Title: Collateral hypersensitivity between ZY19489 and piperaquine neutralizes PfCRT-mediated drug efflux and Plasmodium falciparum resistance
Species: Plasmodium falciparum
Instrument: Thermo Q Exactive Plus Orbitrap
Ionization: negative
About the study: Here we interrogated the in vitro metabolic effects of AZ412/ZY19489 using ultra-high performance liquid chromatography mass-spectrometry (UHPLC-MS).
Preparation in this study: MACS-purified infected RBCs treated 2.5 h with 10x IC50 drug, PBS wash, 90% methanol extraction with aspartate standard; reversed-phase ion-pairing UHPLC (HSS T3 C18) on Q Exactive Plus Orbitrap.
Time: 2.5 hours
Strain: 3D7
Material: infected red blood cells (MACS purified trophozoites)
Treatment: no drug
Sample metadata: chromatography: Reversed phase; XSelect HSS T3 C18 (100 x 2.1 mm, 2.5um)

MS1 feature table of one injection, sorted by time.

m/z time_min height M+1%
527.464 21.01 1.4e5 -
305.213 21.01 1.1e5 -
369.314 21.01 1.0e5 -
550.461 21.01 8.7e4 -
512.409 21.01 8.0e4 -
403.281 21.01 5.8e4 -
365.243 21.02 2.5e5 24
567.487 21.02 2.1e5 38
319.217 21.02 1.5e5 -
333.209 21.02 1.4e5 -
362.272 21.02 8.0e4 -
502.416 21.02 6.2e4 -
615.516 21.02 6.0e4 -
568.472 21.02 5.8e4 -
413.340 21.03 3.4e5 27
389.260 21.03 2.5e5 20
613.519 21.03 1.3e5 -
410.257 21.03 6.8e4 -
637.530 21.03 6.7e4 -
486.357 21.03 5.7e4 -
526.461 21.04 4.3e5 -
323.191 21.04 1.5e5 -
257.213 21.04 1.1e5 -
679.614 21.04 9.0e4 -
417.291 21.04 7.6e4 -
578.493 21.04 7.3e4 -
429.371 21.05 2.5e5 25
418.371 21.05 1.3e5 -
295.229 21.05 8.0e4 -
492.383 21.05 7.9e4 -
364.287 21.05 6.4e4 -
624.535 21.05 5.7e4 -
512.445 21.06 3.8e5 31
269.213 21.06 3.1e5 18
431.343 21.06 2.5e5 24
262.182 21.06 1.3e5 -
501.667 21.06 8.1e4 -
429.291 21.06 7.0e4 -
330.222 21.06 6.3e4 -
376.264 21.07 2.3e5 23
459.338 21.07 1.4e5 36
326.271 21.07 1.4e5 -
459.233 21.07 8.2e4 -
391.335 21.07 7.3e4 -
403.335 21.07 6.5e4 -
365.248 21.07 6.1e4 -
299.235 21.08 3.2e5 21
499.377 21.08 2.3e5 27
510.418 21.08 8.9e4 -
463.333 21.08 6.7e4 -
509.434 21.08 5.5e4 -
475.333 21.09 1.2e5 -
387.244 21.09 1.0e5 -
290.214 21.09 1.0e5 -
517.367 21.09 5.8e4 -
276.198 21.10 7.1e4 -
440.259 21.10 6.7e4 -
461.325 21.11 9.5e4 -
297.256 21.11 8.0e4 -
511.450 21.11 7.8e4 -
412.292 21.11 6.8e4 -
343.298 21.12 3.8e5 22
472.386 21.12 1.5e5 -
344.282 21.12 1.4e5 -
376.272 21.12 9.8e4 -
335.191 21.12 9.6e4 -
416.304 21.12 9.2e4 -
454.331 21.12 7.7e4 -
291.198 21.12 6.1e4 -
524.409 21.12 5.5e4 -
447.338 21.13 1.9e5 28
376.234 21.13 6.0e4 -
475.320 21.13 5.7e4 -
445.330 21.13 5.6e4 -
461.379 21.14 1.2e5 -
386.272 21.14 9.5e4 -
465.408 21.14 8.1e4 -
552.477 21.14 7.0e4 -
406.346 21.14 5.8e4 -
399.361 21.15 4.8e5 25
457.403 21.15 4.8e5 27
467.387 21.15 1.6e5 29
433.217 21.15 9.5e4 -
496.377 21.15 8.9e4 -
422.341 21.15 7.8e4 -
324.256 21.15 6.3e4 -
469.439 21.15 6.1e4 -
330.230 21.16 1.9e5 -
261.189 21.16 1.2e5 -
305.196 21.16 9.6e4 -
281.175 21.16 7.9e4 -
484.403 21.16 7.2e4 -
619.292 21.16 7.0e4 -
465.335 21.17 4.4e5 27
448.309 21.17 9.6e4 -
320.201 21.17 8.4e4 -
595.291 21.17 7.1e4 -
433.322 21.17 6.0e4 -
464.351 21.17 5.9e4 -
377.259 21.18 2.5e5 -
271.229 21.18 2.0e5 -
341.282 21.18 1.3e5 -
500.409 21.18 1.0e5 -
457.359 21.18 9.6e4 -
433.358 21.18 8.9e4 -
379.257 21.18 7.5e4 -
359.212 21.18 6.4e4 -
406.225 21.18 5.7e4 -
599.361 21.18 5.5e4 -
425.340 21.19 4.0e5 25
653.304 21.19 3.0e5 37
323.235 21.19 3.0e5 21
476.365 21.19 7.5e4 -
501.393 21.19 6.5e4 -
493.403 21.19 5.7e4 -
540.403 21.19 5.4e4 -
457.367 21.20 1.8e5 -
509.364 21.20 1.7e5 23
452.304 21.20 1.1e5 -
518.404 21.20 9.5e4 -
487.358 21.20 9.5e4 -
487.377 21.20 8.6e4 -
387.325 21.20 8.5e4 -
514.675 21.20 7.2e4 -
568.472 21.20 6.6e4 -
442.367 21.20 5.9e4 -
414.316 21.21 3.5e5 -
474.398 21.21 2.4e5 -
519.401 21.21 2.0e5 25
495.381 21.21 1.7e5 -
344.261 21.21 1.2e5 -
367.218 21.21 1.1e5 -
544.270 21.21 9.6e4 -
365.244 21.21 9.0e4 -
424.309 21.21 8.7e4 -
379.229 21.21 6.7e4 -
428.259 21.21 5.6e4 -
345.258 21.22 5.5e5 23
389.266 21.22 4.0e5 25
424.345 21.22 3.0e5 28
415.356 21.22 2.6e5 25
388.269 21.22 2.0e5 -
416.313 21.22 1.2e5 -
662.587 21.22 6.8e4 -
554.419 21.22 5.7e4 -
373.264 21.23 3.6e5 21
378.339 21.23 1.2e5 -
466.392 21.23 5.5e4 -
284.238 21.23 5.4e4 -
365.282 21.24 3.4e5 23
520.270 21.24 9.4e4 -
414.335 21.24 9.2e4 -
430.330 21.25 2.1e5 19
443.351 21.25 1.4e5 -
384.277 21.25 1.3e5 -
406.304 21.25 7.7e4 -
471.418 21.25 7.5e4 -
526.424 21.25 6.9e4 -
556.472 21.25 6.6e4 -
527.445 21.25 6.6e4 -
334.242 21.26 3.7e5 17
377.253 21.26 3.1e5 14
404.307 21.26 3.0e5 -
368.330 21.26 1.3e5 -
338.272 21.26 1.0e5 -
349.251 21.26 8.9e4 -
333.246 21.26 8.4e4 -
610.592 21.26 7.4e4 -
415.283 21.26 5.6e4 -
446.325 21.26 5.6e4 -
429.299 21.27 4.4e5 24
444.346 21.27 2.1e5 18
405.254 21.27 1.1e5 -
401.259 21.27 6.9e4 -
381.314 21.27 6.5e4 -
483.346 21.28 5.0e5 30
485.361 21.28 2.8e5 27
361.251 21.28 1.3e5 -
427.356 21.28 1.1e5 -
453.335 21.29 3.8e5 26
376.271 21.29 1.7e5 36
258.208 21.29 1.0e5 -
420.302 21.29 9.8e4 -
412.393 21.30 6.2e4 -
559.359 21.30 5.8e4 -
676.180 21.30 5.6e4 -
299.235 21.31 1.5e5 -
489.279 21.31 1.3e5 29
351.222 21.31 1.2e5 -
476.321 21.31 1.1e5 -
417.222 21.31 9.9e4 -
438.324 21.31 6.6e4 -
386.293 21.32 3.8e5 20
477.318 21.32 2.4e5 29
374.235 21.32 1.9e5 34
596.528 21.32 1.2e5 46
375.267 21.32 1.0e5 -
570.153 21.32 9.1e4 -
411.244 21.32 7.3e4 -
428.340 21.32 6.1e4 -
